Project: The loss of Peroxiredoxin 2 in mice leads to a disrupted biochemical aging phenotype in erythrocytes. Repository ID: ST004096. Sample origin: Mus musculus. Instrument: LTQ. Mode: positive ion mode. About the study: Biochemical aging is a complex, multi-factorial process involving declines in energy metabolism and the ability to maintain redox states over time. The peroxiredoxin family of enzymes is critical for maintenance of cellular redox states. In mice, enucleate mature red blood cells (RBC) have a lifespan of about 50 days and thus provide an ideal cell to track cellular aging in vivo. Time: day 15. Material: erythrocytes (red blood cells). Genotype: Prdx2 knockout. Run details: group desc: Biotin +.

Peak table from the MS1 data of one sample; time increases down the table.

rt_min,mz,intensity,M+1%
4.68,532.4,2.2e4,-
4.68,408.5,2.1e4,-
4.68,664.6,1.9e4,-
4.68,663.3,1.7e4,-
4.68,253.1,1.5e4,-
4.68,309.1,1.4e4,-
4.68,652.9,1.3e4,-
4.69,229.1,8.6e4,-
4.69,811.1,7.9e4,63
4.69,273.2,7.7e4,19
4.69,826.0,7.6e4,82
4.69,359.3,7.0e4,22
4.69,453.9,6.1e4,29
4.69,431.3,5.6e4,39
4.69,329.2,4.8e4,28
4.69,401.3,4.7e4,30
4.69,541.4,4.7e4,-
4.69,524.0,4.6e4,48
4.69,433.4,3.9e4,-
4.69,259.2,3.9e4,-
4.69,495.8,3.6e4,-
4.69,427.2,3.5e4,32
4.69,285.2,3.3e4,-
4.69,387.3,3.3e4,-
4.69,688.3,3.3e4,45
4.69,542.3,3.2e4,-
4.69,495.0,3.0e4,-
4.69,303.2,2.8e4,-
4.69,132.2,2.7e4,-
4.69,534.2,2.7e4,47
4.69,671.9,2.7e4,-
4.69,489.3,2.6e4,38
4.69,409.3,2.6e4,-
4.69,331.1,2.5e4,-
4.69,281.3,2.5e4,-
4.69,271.1,2.4e4,-
4.69,566.8,2.4e4,-
4.69,323.3,2.3e4,-
4.69,475.4,2.3e4,-
4.69,393.3,2.2e4,-
4.69,685.6,2.1e4,-
4.69,667.9,2.1e4,68
4.69,447.3,2.1e4,-
4.69,375.3,2.0e4,-
4.69,804.8,2.0e4,-
4.69,680.5,2.0e4,-
4.69,319.2,1.9e4,-
4.69,540.2,1.7e4,-
4.69,305.1,1.7e4,-
4.69,652.3,1.7e4,-
4.69,407.1,1.7e4,-
4.69,505.4,1.7e4,-
4.69,527.7,1.7e4,-
4.69,563.3,1.6e4,-
4.69,292.1,1.6e4,-
4.69,403.3,1.6e4,-
4.69,691.0,1.5e4,-
4.69,678.5,1.5e4,-
4.69,491.3,1.5e4,-
4.69,503.3,1.4e4,-
4.69,608.5,1.4e4,-
4.69,622.5,1.3e4,-
4.69,669.5,1.3e4,-
4.69,357.2,1.3e4,-
4.69,509.9,1.3e4,52
4.69,468.0,1.3e4,-
4.69,446.3,1.3e4,-
4.69,386.3,1.3e4,-
4.69,353.4,1.3e4,-
4.69,467.2,1.2e4,-
4.69,461.4,1.2e4,-
4.69,537.3,1.1e4,-
4.69,551.1,5.2e4,45
4.69,550.1,4.6e4,-
4.69,683.7,3.1e4,-
4.69,674.4,2.0e4,-
4.69,536.3,1.5e4,-
4.69,546.7,1.4e4,-
4.70,559.9,6.2e4,36
4.70,694.1,4.0e4,67
4.70,683.1,3.0e4,-
4.70,555.5,2.2e4,47
4.71,558.8,5.9e4,-
4.71,315.1,5.4e4,-
4.71,548.3,4.9e4,-
4.71,568.7,8.6e4,33
4.71,705.1,5.5e4,39
4.71,343.2,2.2e4,-
4.71,690.0,1.8e4,-
4.71,564.3,1.8e4,-
4.71,366.1,1.3e4,-
4.71,342.2,1.3e4,-
4.71,692.2,1.2e4,-
4.72,716.2,5.1e4,52
4.72,711.8,3.1e4,-
4.72,572.9,2.9e4,-
4.72,566.2,2.8e4,-
4.72,718.5,2.8e4,-
4.72,579.7,2.6e4,47
4.72,562.7,1.8e4,-
4.72,344.1,1.3e4,-
4.72,574.9,1.3e4,-
4.72,697.0,1.1e4,-
4.73,440.2,7.2e4,30
4.73,445.3,5.1e4,22
4.73,581.9,4.3e4,-
4.73,718.8,2.9e4,-
4.73,728.9,2.0e4,-
4.73,423.1,1.4e4,-
4.73,727.0,5.3e4,-
4.73,733.9,3.5e4,27
4.73,592.9,2.4e4,-
4.73,584.0,2.2e4,-
4.73,729.7,2.0e4,-
4.73,588.8,1.4e4,-
4.73,453.2,1.3e4,-
4.74,599.5,5.4e4,-
4.74,597.8,3.2e4,-
4.74,580.1,3.1e4,39
4.74,725.4,3.1e4,-
4.74,740.4,1.9e4,-
4.74,261.1,1.5e4,-
4.74,736.1,1.1e4,-
4.74,156.1,1.1e4,-
4.75,604.9,8.3e4,43
4.75,608.3,6.8e4,53
4.75,761.5,5.4e4,75
4.75,744.7,5.1e4,-
4.75,489.3,4.5e4,43
4.75,601.3,3.2e4,-
4.75,513.2,1.6e4,-
4.75,367.4,1.2e4,-
4.75,733.2,1.1e4,-
4.75,617.1,7.6e4,-
4.75,607.0,4.5e4,-
4.75,602.4,4.0e4,-
4.75,521.5,4.0e4,-
4.75,467.0,1.6e4,-
4.75,512.2,1.5e4,-
4.75,754.4,1.4e4,-
4.76,527.5,8.1e4,-
4.76,615.4,6.0e4,-
4.76,619.0,5.3e4,-
4.76,610.3,4.1e4,-
4.76,758.3,3.3e4,-
4.76,632.2,2.9e4,-
4.76,518.4,1.4e4,-
4.77,533.4,7.3e4,-
4.77,536.5,6.5e4,50
4.77,794.9,4.1e4,-
4.77,795.5,3.9e4,44
4.77,510.6,3.7e4,-
4.77,624.1,3.3e4,-
4.77,784.4,3.3e4,-
4.77,799.7,3.2e4,-
4.77,522.9,3.0e4,-
4.77,517.5,1.9e4,-
4.77,524.8,1.8e4,-
4.77,495.2,1.4e4,-
4.77,358.2,1.4e4,-
4.77,398.2,1.1e4,-
4.77,643.2,7.9e4,-
4.77,628.0,7.7e4,-
4.77,624.6,7.2e4,-
4.77,636.7,6.7e4,-
4.77,633.2,6.0e4,-
4.77,307.2,5.3e4,-
4.77,532.3,4.0e4,-
4.77,616.0,3.3e4,-
4.77,539.2,2.9e4,-
4.77,779.9,2.8e4,-
4.77,524.4,2.3e4,-
4.77,525.4,2.2e4,-
4.77,310.2,1.7e4,-
4.78,188.0,7.5e4,-
4.78,806.7,6.5e4,-
4.78,805.6,6.4e4,-
4.78,810.9,5.6e4,-
4.78,546.5,4.3e4,-
4.78,255.4,2.8e4,-
4.78,545.6,2.7e4,-
4.78,813.1,2.6e4,-
4.78,193.1,2.4e4,-
4.78,812.4,1.7e4,-
4.79,650.8,8.6e4,-
4.79,821.9,5.7e4,-
4.79,260.1,3.2e4,-
4.79,831.2,2.2e4,-
4.79,808.1,1.9e4,-
4.79,819.7,1.5e4,-
4.79,363.2,1.2e4,-
4.79,659.6,8.6e4,-
4.79,668.3,7.8e4,-
4.79,553.0,5.0e4,-
4.79,547.1,4.9e4,-
4.79,833.7,2.9e4,-
4.79,540.0,2.8e4,-
4.79,829.7,2.0e4,-
4.80,677.3,8.2e4,-
4.80,560.4,7.5e4,-
